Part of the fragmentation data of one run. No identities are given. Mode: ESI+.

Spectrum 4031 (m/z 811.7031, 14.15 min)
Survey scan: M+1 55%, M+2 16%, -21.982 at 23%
111.0916	100

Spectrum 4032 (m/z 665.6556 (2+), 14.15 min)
59.0494	13
63.7668	8
82.6820	9
95.0908	9
100.1119	100
105.0701	34
115.0889	9
117.0695	21
117.1389	20
124.1256	9
131.0858	30
272.5207	10
364.3562	33
366.3715	27
381.3845	93
383.3986	87
384.3271	83
401.3551	11
647.6404	70

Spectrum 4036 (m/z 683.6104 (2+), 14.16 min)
100.1120	65
101.1153	21
105.0699	11
117.0699	6
117.1385	13
118.1420	4
131.0854	11
145.1012	3
355.2985	5
364.3561	9
365.3603	21
366.3635	14
381.3833	44
382.3866	99
383.3894	63
384.3251	39
401.3507	11
645.6239	3
647.6349	100

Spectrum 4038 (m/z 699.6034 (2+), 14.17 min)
53.8092	7
54.6915	8
61.7553	7
62.1259	9
71.0136	8
101.6310	7
105.0695	49
117.0701	20
122.0965	17
131.0854	23
131.9397	8
282.2615	8
312.2348	9
382.3090	29
384.3251	100
399.3368	27
400.3196	25
401.3526	35
417.3443	21
543.3163	9
681.5809	16

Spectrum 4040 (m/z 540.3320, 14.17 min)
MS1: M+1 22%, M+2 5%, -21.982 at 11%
50.6796	61
53.3461	64
55.9337	59
68.3437	77
70.1284	71
88.7591	79
104.5317	77
205.1499	100

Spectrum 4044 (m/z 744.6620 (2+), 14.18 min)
91.9913	16
95.0852	9
103.2665	8
105.0700	50
122.0964	16
131.0857	15
138.7004	8
184.0730	18
192.2670	8
201.9268	7
382.3098	23
384.3241	100
386.3409	17
399.3354	25
400.3192	17
401.3528	39
403.3658	8
417.3469	25
681.5926	11

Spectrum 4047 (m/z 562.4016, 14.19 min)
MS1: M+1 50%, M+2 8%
103.1233	4
103.1301	3
148.0829	4
251.0466	7
289.7805	4
307.1092	36
363.1711	100
396.2706	4
419.2336	42
425.2792	4
450.6784	4
450.7547	4
475.2977	19

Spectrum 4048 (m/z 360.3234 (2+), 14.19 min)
50.1984	28
60.2210	32
69.0822	31
75.6657	29
96.1679	40
118.0047	29
133.8918	34
165.1638	34
177.2441	37
197.1613	36
241.7069	37
302.4710	39
360.3219	100

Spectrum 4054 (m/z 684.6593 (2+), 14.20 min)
69.1301	6
77.2438	6
91.0541	6
91.9984	8
100.1120	55
101.1154	25
102.8397	6
105.0698	28
117.0698	21
117.1383	9
131.0855	18
145.1013	9
145.2714	7
206.0190	8
307.2404	8
365.3610	20
366.3634	15
367.3648	11
381.3840	25
382.3865	76
383.3899	78
384.3255	48
384.3930	48
385.3278	75
401.3503	15
402.3542	22
646.6299	13
648.6374	100

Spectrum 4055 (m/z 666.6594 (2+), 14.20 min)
79.7745	23
100.1119	100
105.0697	37
117.0696	27
131.0856	24
189.9560	29
207.6058	26
308.2349	28
355.0291	25
378.5328	24
381.3811	50
382.3876	58
384.4021	76
385.3287	50
407.5023	25
648.6425	89

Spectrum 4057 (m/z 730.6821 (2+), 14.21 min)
59.0493	4
105.0698	38
117.0698	6
122.0963	7
131.0854	10
145.1011	5
355.2986	6
384.3257	60
386.3412	100
401.3519	28
403.3684	26
667.6111	7

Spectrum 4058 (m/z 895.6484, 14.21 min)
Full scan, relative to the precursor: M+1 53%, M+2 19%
91.9977	12
103.1188	6
116.9678	45
134.9785	7
195.0362	100
355.8985	7
356.7365	6
384.3279	7
401.3530	7
407.0339	5
568.9528	6
708.9938	7
773.1873	6
840.8937	6

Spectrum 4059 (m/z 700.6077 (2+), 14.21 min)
53.5826	18
68.2190	21
74.6199	27
105.0698	77
122.0958	31
128.2574	22
131.0854	28
200.2613	21
230.0607	25
372.0233	24
382.3084	28
383.3142	36
384.3245	100
385.3283	78
400.3395	32

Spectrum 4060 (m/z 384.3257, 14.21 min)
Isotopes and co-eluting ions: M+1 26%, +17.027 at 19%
57.0698	51
57.0809	44
59.0491	66
73.0283	100
77.8713	58
103.0756	82
154.9454	59
308.2869	52
354.9302	56
357.8533	54
384.3217	82

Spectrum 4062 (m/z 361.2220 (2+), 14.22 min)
52.8896	4
53.7639	3
68.0905	3
68.9970	4
115.1835	3
129.0180	100
129.5175	4
150.9317	4
177.9013	4
185.0806	45

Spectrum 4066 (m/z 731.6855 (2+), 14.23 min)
51.1246	5
57.0699	6
57.9357	5
60.3739	6
66.3204	7
70.9594	7
97.3995	6
105.0697	50
106.0732	16
117.0697	11
117.2256	7
122.0957	8
129.3999	6
131.0849	12
148.8202	7
272.1236	7
341.6022	7
350.9634	8
372.5122	7
384.3251	46
385.3293	55
386.3409	86
387.3451	100
401.3521	12
402.3547	23
403.3680	17
404.3713	29
668.6185	18

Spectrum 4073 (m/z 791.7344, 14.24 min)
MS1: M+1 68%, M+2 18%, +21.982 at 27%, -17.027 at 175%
111.0915	100

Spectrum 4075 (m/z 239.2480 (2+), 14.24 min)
51.3494	2
72.7058	2
89.0592	5
116.6440	3
126.3125	3
157.1697	13
175.0359	3
194.4464	3
201.5784	3
239.2478	100

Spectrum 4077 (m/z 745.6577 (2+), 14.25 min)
52.6175	4
53.5030	4
71.9879	5
78.1611	5
95.9356	5
105.0697	28
106.0732	7
117.0697	9
119.8338	5
122.0958	7
126.3320	5
131.0856	12
145.1015	6
161.9701	5
184.0738	11
355.2986	19
383.3132	6
384.3256	100
385.3279	15
392.3635	7
399.3322	5
401.3527	65
418.3484	8
665.5963	21
775.9728	6

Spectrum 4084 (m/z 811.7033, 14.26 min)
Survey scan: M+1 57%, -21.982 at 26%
111.0916	100

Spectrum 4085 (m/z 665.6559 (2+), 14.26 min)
50.3810	6
59.0493	9
63.0602	7
94.6238	8
100.1121	100
105.0699	26
117.1384	17
129.6069	7
131.0855	18
145.1012	12
167.1713	8
224.5105	8
295.8191	9
355.2972	15
364.3572	11
366.3717	21
373.5911	9
381.3846	90
383.3991	83
384.3269	57
388.1955	10
396.1961	8
624.7344	10
647.6443	71

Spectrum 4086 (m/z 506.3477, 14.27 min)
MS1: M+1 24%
53.7796	68
54.8260	71
64.0295	77
67.7307	74
74.4096	65
144.2592	100
205.9653	94
426.8538	92

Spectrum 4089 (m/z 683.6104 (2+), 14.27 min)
83.0854	3
100.1120	70
101.1153	21
105.0696	12
117.0698	7
117.1384	11
118.1419	4
131.0856	8
355.3008	5
364.3568	9
365.3606	19
366.3637	16
381.3834	45
382.3865	95
383.3899	61
384.3251	37
401.3525	10
647.6349	100

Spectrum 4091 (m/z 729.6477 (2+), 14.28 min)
51.5852	11
53.8508	13
60.1400	12
76.2353	16
91.9915	19
105.0699	50
117.0694	26
118.3995	14
130.7777	14
131.0856	22
132.4370	16
143.0857	14
215.2338	17
384.3248	100
385.3281	38
401.3515	37
412.3589	57
429.3811	42

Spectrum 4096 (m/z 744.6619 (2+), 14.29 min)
68.9935	10
71.5544	9
83.5924	9
91.9911	11
105.0696	68
117.0694	11
122.0964	23
131.0852	20
139.7357	8
145.1015	16
181.9320	8
184.0727	25
271.6406	10
276.8763	9
324.8880	9
355.1343	13
355.8756	10
382.3096	50
384.3255	100
386.3414	23
399.3372	26
400.3201	15
401.3542	48
417.3456	30
505.1778	12
505.5435	11
663.5850	21
681.5954	18

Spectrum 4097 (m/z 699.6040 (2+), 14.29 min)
50.8059	8
61.9980	9
63.3666	10
91.9973	10
96.8831	10
105.0699	83
117.0699	18
122.0961	29
131.0852	29
138.1378	10
143.0857	11
161.2389	11
173.0642	10
185.1318	11
186.7431	10
237.8043	11
355.2972	13
356.2245	13
365.2849	11
378.3849	13
382.3098	41
384.3244	100
399.3358	35
400.3175	29
401.3521	41
408.0771	12
417.3470	37
649.5471	12

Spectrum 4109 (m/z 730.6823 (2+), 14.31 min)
59.0494	3
105.0697	42
117.0697	7
122.0965	7
131.0855	11
355.2999	8
384.3256	59
385.3272	5
386.3414	100
401.3524	29
402.3586	3
403.3678	26
413.3603	5
667.6133	11

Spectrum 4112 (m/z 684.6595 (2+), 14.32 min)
91.9921	10
100.1121	69
101.1154	25
103.4649	7
105.0700	29
106.0734	11
117.0693	11
117.1385	12
127.3028	6
131.0857	18
143.6863	9
182.2416	7
355.2512	8
356.3044	9
365.3618	14
366.3633	21
381.3828	24
382.3878	60
383.3899	82
384.3260	52
384.3914	43
385.3295	69
401.3499	9
402.3531	19
429.3499	7
431.5859	8
646.6281	10
648.6379	100

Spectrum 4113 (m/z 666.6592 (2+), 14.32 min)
53.7923	13
61.2640	14
99.4314	16
100.1121	100
105.0697	22
127.2094	17
239.4070	17
285.5239	17
367.3769	19
381.3820	40
382.3861	31
383.3974	40
384.4016	83
385.3282	48
606.3060	19
648.6448	65

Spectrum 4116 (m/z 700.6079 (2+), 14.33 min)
53.8096	17
53.8478	17
54.0134	15
67.0649	20
82.8109	19
89.0428	22
91.0969	22
105.0700	97
106.0734	35
107.7808	21
131.0862	34
145.1014	25
147.7187	24
179.0619	20
271.7330	19
308.0201	21
322.6617	29
355.0148	28
356.3022	41
382.3094	31
383.3120	52
384.3260	100
385.3282	79
401.3488	25
402.3517	34
695.8785	28

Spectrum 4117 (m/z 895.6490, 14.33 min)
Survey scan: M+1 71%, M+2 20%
63.9782	4
68.0105	4
116.9679	41
139.9251	4
195.0363	100
197.2056	5
308.8836	5
355.6992	5
407.9684	5
604.4174	5
670.7763	7

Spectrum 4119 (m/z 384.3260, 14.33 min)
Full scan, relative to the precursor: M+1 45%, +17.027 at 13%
57.0703	57
59.0495	96
59.9524	59
73.0283	100
80.9482	74
121.0877	83
221.2481	70

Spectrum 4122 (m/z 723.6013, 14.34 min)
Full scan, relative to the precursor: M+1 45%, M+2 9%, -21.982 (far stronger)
69.8869	2
91.9922	2
321.1167	2
345.3601	2
723.5999	100

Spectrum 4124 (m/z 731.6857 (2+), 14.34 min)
56.0052	5
59.0494	12
63.1234	5
81.9864	6
88.7045	5
105.0698	66
106.0732	18
117.0701	11
122.0960	14
131.0866	7
145.1008	7
207.4967	6
228.7156	6
355.2971	7
356.3024	9
384.3262	53
385.3291	55
386.3414	87
387.3445	100
401.3514	22
402.3547	24
403.3658	27
404.3707	15
458.8987	7
508.1670	7
668.6190	11
698.0078	7

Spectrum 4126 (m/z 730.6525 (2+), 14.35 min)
59.0494	4
95.0859	3
105.0698	44
117.0698	9
122.0966	5
131.0858	12
145.1011	5
355.2986	8
384.3254	59
385.3293	3
386.3415	100
401.3522	28
402.3553	3
403.3680	24
412.3585	5
413.3581	5
667.6108	8

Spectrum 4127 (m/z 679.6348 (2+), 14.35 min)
52.6368	14
54.9133	17
58.2085	14
58.2349	18
58.7602	17
59.0493	17
61.3104	16
62.7719	16
100.1121	89
113.7585	18
139.4186	22
161.0627	19
171.0363	21
194.3954	23
269.7462	23
348.0976	21
379.3672	62
381.3815	100
397.3787	36
404.5688	22
643.6072	56
661.6195	40

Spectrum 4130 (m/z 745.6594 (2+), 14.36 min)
81.0879	6
90.2845	6
102.6570	6
105.0699	28
107.2505	6
111.1164	6
117.0700	8
122.0960	7
128.4405	7
131.0855	14
155.3392	7
169.7270	6
184.0738	15
355.2969	9
383.3092	8
384.2760	9
384.3259	100
385.3279	20
399.3391	7
400.3376	13
401.3533	47
402.3552	10
665.5936	18

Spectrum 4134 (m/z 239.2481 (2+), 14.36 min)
53.2759	2
55.5039	2
60.2528	3
62.8473	2
63.8191	2
75.2353	3
89.0594	5
111.2466	3
119.4539	3
157.1699	8
239.2479	100
245.2264	3

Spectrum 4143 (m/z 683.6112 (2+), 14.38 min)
83.0855	5
100.1120	68
101.1154	21
105.0698	9
117.0698	6
117.1387	13
118.1421	4
131.0853	9
145.1012	4
355.2987	6
364.3560	10
365.3596	22
366.3634	15
381.3829	44
382.3868	100
383.3901	68
384.3258	39
401.3524	10
645.6242	4
647.6356	99

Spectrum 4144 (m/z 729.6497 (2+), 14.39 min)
75.0898	5
83.0856	7
91.0547	6
91.9912	11
95.9542	5
102.1636	6
102.8622	6
105.0697	50
117.0696	27
122.0965	6
131.0852	30
145.1018	9
156.1447	6
173.1322	10
193.8335	7
201.1641	8
214.9586	6
250.5587	7
355.2979	20
383.3302	8
384.3253	100
385.3286	12
401.3532	43
412.3578	80
429.3847	38
501.0709	7
572.6750	7
666.0457	7

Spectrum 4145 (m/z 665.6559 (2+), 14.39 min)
52.3163	5
55.8518	5
59.0492	7
80.7834	6
83.0854	6
88.8360	6
100.1120	83
105.0700	25
117.0698	12
117.1387	19
131.0852	19
181.9471	7
189.0974	6
206.0497	6
314.1440	6
355.2966	6
364.3570	19
366.3720	17
381.3834	88
383.3991	100
384.3262	36
647.6438	45

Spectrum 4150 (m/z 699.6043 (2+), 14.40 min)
60.0582	6
63.9373	7
68.0874	9
81.0700	11
87.7404	7
105.0699	66
117.0699	13
121.0065	8
122.0965	19
131.0855	26
145.1013	12
328.0603	8
355.2988	11
367.2960	12
382.3098	59
384.3250	100
399.3364	31
400.3214	16
401.3521	30
417.3459	24
663.5808	18

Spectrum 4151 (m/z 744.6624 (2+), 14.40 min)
59.0494	7
75.2598	6
93.8814	6
99.8550	5
101.8668	6
105.0698	57
117.0700	18
121.0996	8
122.0965	23
130.6204	6
131.0855	18
145.1021	8
169.1020	7
179.6138	7
184.0734	8
224.1222	7
353.2873	10
355.2989	14
382.3103	39
384.3259	100
386.3422	19
399.3362	36
400.3183	15
401.3520	49
417.3462	26
663.5775	28
681.5896	19

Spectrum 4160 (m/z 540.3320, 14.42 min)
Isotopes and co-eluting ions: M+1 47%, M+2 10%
51.5420	67
56.0582	66
56.4711	70
64.3514	69
80.2844	71
101.7473	75
120.9759	87
140.6516	74
143.6501	100
144.1006	76
198.3393	96
237.5658	73
248.4150	87
384.6026	79

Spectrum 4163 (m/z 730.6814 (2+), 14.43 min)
59.0492	5
81.0697	3
105.0698	51
117.0697	12
122.0961	9
131.0856	13
145.1012	6
355.2977	8
367.2984	4
384.3259	66
385.3292	10
386.3414	100
401.3519	33
402.3527	5
403.3671	22
412.3564	7
413.3613	12
429.3828	4
430.3854	6
667.6093	8

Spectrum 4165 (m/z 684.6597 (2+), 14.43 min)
100.1120	77
101.1155	26
105.0700	31
117.0699	18
117.1385	10
131.0852	23
138.8390	7
145.0996	11
298.6956	9
322.4414	8
334.2902	8
338.2247	9
355.3010	17
365.3593	11
366.3629	14
367.3675	11
381.3832	25
381.4311	9
382.3872	69
383.3909	92
384.3251	50
384.3919	35
385.3287	77
401.3502	14
402.3543	16
427.4096	9
648.6390	100
660.6008	9

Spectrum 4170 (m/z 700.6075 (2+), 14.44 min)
56.6846	16
67.3899	16
91.5223	19
105.0698	83
106.0736	22
112.2887	18
122.0962	23
131.0856	40
174.5907	26
280.8199	20
355.2966	27
355.7411	21
380.7121	19
382.3096	29
383.3140	30
384.3235	71
385.3277	100
400.3352	32
401.3541	33
402.3574	40
664.5787	40

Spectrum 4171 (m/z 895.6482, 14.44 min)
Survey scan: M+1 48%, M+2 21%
116.9680	39
195.0359	100
215.0064	4
388.0247	5
482.4946	7
501.9944	5
505.1561	5

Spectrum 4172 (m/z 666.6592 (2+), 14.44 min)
51.7082	14
53.7939	15
59.0494	13
59.3882	13
66.4677	14
100.0351	15
100.1119	100
118.2821	16
131.0859	20
381.3823	39
382.3863	65
383.3988	40
384.4021	59
385.3282	57
648.6453	62

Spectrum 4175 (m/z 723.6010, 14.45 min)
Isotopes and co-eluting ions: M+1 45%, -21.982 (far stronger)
59.0492	3
88.8720	2
138.9003	2
188.8829	2
372.6558	3
723.6006	100

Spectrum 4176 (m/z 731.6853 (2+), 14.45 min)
62.8572	4
69.3666	4
105.0698	65
106.0733	19
117.0696	18
122.0970	6
126.3138	4
131.0856	14
141.2644	5
145.1012	7
187.5215	5
233.3314	6
267.8747	5
356.3040	8
368.3038	6
384.3250	50
385.3293	66
386.3412	68
387.3445	100
401.3522	18
402.3547	25
403.3665	19
404.3726	26
413.3614	6
414.3624	9
420.6019	5
668.6129	15
702.3887	5

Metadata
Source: Homo sapiens
Instrument: Thermo Q Exactive Orbitrap
Run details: material: lung cancer cells; genotype: wild type; time: 24 hours; method: reversed phase C30, positive mode; strain: A549; chromatography: Reversed phase; Phenomenex Kinetex C18 (150 x 2.1mm,2.6um)
Project: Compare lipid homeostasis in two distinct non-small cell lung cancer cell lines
